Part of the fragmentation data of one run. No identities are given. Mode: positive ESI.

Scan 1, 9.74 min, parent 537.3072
282.277 100.0
537.309 77.2
479.268 58.2
497.275 42.3
299.303 38.5
318.790 30.3
363.167 27.5
408.791 23.4
283.281 17.0
307.104 16.9

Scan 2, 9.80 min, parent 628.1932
355.069 100.0
266.997 39.0
223.064 35.0
356.070 30.6
341.017 25.7
281.051 25.6
357.064 22.5
371.100 21.8
207.031 20.7
73.045 15.0

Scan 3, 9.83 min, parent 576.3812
576.384 100.0
537.310 10.9
177.111 9.2
133.087 6.3
188.102 5.5
573.901 5.5
166.091 4.5
221.135 4.3
565.897 4.1
573.438 4.0

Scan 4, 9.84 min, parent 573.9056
89.058 100.0
166.088 98.1
133.085 87.4
537.311 59.6
232.128 56.8
565.394 44.4
573.898 42.3
144.076 41.0
177.113 37.6
571.417 31.5

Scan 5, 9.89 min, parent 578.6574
578.657 100.0
576.382 25.1
576.887 14.5
575.422 3.4
537.306 3.0
479.255 2.6
283.267 2.6
102.095 2.5
576.546 2.3
99.043 1.9

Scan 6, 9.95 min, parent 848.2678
355.070 100.0
371.100 45.2
341.019 42.8
281.052 39.4
266.998 36.5
223.064 22.2
429.087 20.4
445.118 10.8
147.065 10.5
268.997 10.0

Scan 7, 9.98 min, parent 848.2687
355.069 100.0
341.016 45.6
356.070 40.5
281.050 39.2
357.066 31.0
267.000 30.5
371.099 30.4
429.086 19.8
223.062 17.0
283.044 14.0

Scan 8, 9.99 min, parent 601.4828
179.000 100.0
164.984 41.3
601.485 33.3
180.000 18.0
249.079 12.6
194.995 12.0
180.998 9.2
263.094 7.2
197.012 4.5
165.985 4.1

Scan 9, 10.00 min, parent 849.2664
355.070 100.0
281.051 31.5
266.998 28.3
341.018 28.2
429.087 25.1
371.101 24.7
357.066 24.7
223.063 18.0
147.065 16.9
207.031 10.9

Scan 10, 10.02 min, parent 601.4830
179.000 100.0
164.985 32.9
601.485 32.5
180.000 18.2
249.078 13.4
180.997 12.4
194.996 12.2
263.095 7.5
197.011 3.6

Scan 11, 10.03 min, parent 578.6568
578.658 100.0
576.889 9.6
576.381 6.1
537.311 5.0
575.403 2.7
283.284 2.4
123.117 2.2
69.068 2.1
442.353 1.9
282.276 1.9

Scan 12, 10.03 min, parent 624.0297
622.029 100.0
540.006 10.2
477.989 3.8
558.015 3.3

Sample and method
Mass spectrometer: impact
Preparation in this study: Cultures extracted with 1:1 ethyl acetate/methanol, dried, resuspended in methanol with glycocholic acid, diluted 10-fold. Bruker Maxis II qTOF, Agilent UPLC, Kinetex C18, 9 min water-acetonitrile gradient with 0.1% formic acid, positive mode data-dependent MS/MS.
Study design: Pseudomonas aeruginosa PAO1 was grown statically for 72 h in synthetic cystic fibrosis sputum medium (SCFM1) with or without 0.5% porcine gastric mucin. The study asks how mucin changes secondary metabolite production, including siderophores. Uninoculated medium controls and standard mixes were also run.
Sample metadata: run type: standard
Title: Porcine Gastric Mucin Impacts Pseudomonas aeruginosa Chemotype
